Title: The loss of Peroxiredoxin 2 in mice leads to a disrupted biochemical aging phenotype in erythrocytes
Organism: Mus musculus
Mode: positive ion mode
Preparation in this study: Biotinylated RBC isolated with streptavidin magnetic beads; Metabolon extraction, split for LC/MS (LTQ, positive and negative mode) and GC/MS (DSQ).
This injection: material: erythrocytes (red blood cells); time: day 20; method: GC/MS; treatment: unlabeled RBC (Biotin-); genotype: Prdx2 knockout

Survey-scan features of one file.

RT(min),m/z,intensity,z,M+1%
4.76,114.2,2.5e5,-,-
4.76,103.1,2.3e5,-,-
4.76,146.0,2.3e5,-,-
4.76,191.1,2.0e5,-,-
4.76,66.1,1.8e5,-,-
4.76,218.4,1.3e5,-,-
4.76,133.1,1.9e5,-,-
4.76,192.2,1.7e5,-,-
4.76,189.3,1.0e5,-,-
4.76,94.2,1.0e5,-,-
4.77,163.0,8.5e4,-,-
4.77,208.2,1.5e5,-,-
4.78,221.1,6.5e4,-,-
4.78,102.1,9.9e4,-,-
4.79,206.3,1.1e5,-,-
4.83,96.0,9.1e4,-,-
4.83,209.1,1.1e5,-,-
4.83,146.3,1.2e5,-,-
4.83,119.1,6.4e4,-,-
4.85,86.1,2.3e5,-,-
4.86,57.1,1.1e5,-,-
4.86,66.0,9.7e4,-,-
4.86,193.1,6.8e4,-,-
4.86,83.1,2.9e5,-,-
4.86,61.1,2.3e5,-,-
4.86,54.2,1.5e5,-,-
4.86,107.1,1.3e5,1,12
4.86,89.2,1.2e5,-,-
4.86,79.0,7.4e4,-,-
4.87,91.0,1.5e5,-,-
4.87,84.0,7.4e4,-,-
4.87,79.9,6.7e4,-,-
4.87,282.1,6.7e4,-,-
4.89,116.2,9.3e4,-,-
4.89,188.2,2.8e5,-,-
4.89,203.3,2.7e5,-,-
4.89,56.1,2.2e5,-,-
4.89,101.2,1.4e5,-,-
4.89,103.1,9.9e4,-,-
4.89,71.1,8.9e4,-,-
4.90,142.1,8.3e4,-,-
4.90,195.1,2.5e5,-,-
4.91,55.6,6.6e4,-,-
4.92,146.1,2.2e5,-,-
4.92,80.7,1.5e5,-,-
4.92,146.5,2.7e5,-,-
4.92,71.6,2.4e5,-,-
4.92,86.0,1.5e5,-,-
4.92,205.1,1.1e5,-,-
4.92,175.3,7.0e4,-,-
4.93,131.1,2.0e5,-,-
4.93,86.2,1.7e5,-,-
4.93,58.1,1.7e5,-,-
4.93,133.1,1.6e5,-,-
4.93,57.1,1.3e5,-,-
4.93,145.1,1.1e5,-,-
4.93,177.1,7.9e4,-,-
4.93,132.1,7.6e4,-,-
4.93,117.0,7.3e4,-,-
4.93,94.7,6.8e4,-,-
4.93,52.1,6.8e4,-,-
4.93,203.8,1.8e5,-,-
4.93,100.1,1.8e5,-,-
4.93,206.3,1.2e5,-,-
4.93,205.6,7.1e4,-,-
4.93,68.3,7.2e4,-,-
4.94,115.1,1.1e5,-,-
4.97,119.1,6.4e4,-,-
4.97,78.1,6.3e4,-,-
4.99,282.2,6.4e4,-,-
5.01,281.1,2.0e5,-,-
5.01,96.2,6.6e4,-,-
5.01,206.4,9.4e4,-,-
5.02,74.1,1.7e5,-,-
5.02,131.1,1.3e5,-,-
5.02,145.5,1.0e5,-,-
5.02,86.1,9.1e4,-,-
5.02,143.5,8.2e4,-,-
5.02,187.5,1.2e5,-,-
5.02,144.2,1.2e5,-,-
5.03,59.1,1.2e5,-,-
5.03,70.1,8.8e4,-,-
5.03,193.1,1.5e5,-,-
5.04,356.1,1.8e5,-,-
5.04,190.7,1.0e5,-,-
5.04,266.2,9.3e4,-,-
5.04,354.2,8.1e4,-,-
5.04,265.4,6.4e4,-,-
5.04,357.1,1.1e5,-,-
5.05,190.2,7.2e4,-,-
5.06,280.8,7.1e4,-,-
5.07,133.2,9.7e4,-,-
5.07,57.9,6.6e4,-,-
5.08,205.8,7.2e4,-,-
5.08,159.2,1.5e5,1,18
5.08,157.4,6.8e4,-,-
5.08,141.2,6.3e4,-,-
5.09,116.2,2.7e5,-,-
5.09,100.1,1.7e5,-,-
5.09,59.1,1.3e5,-,-
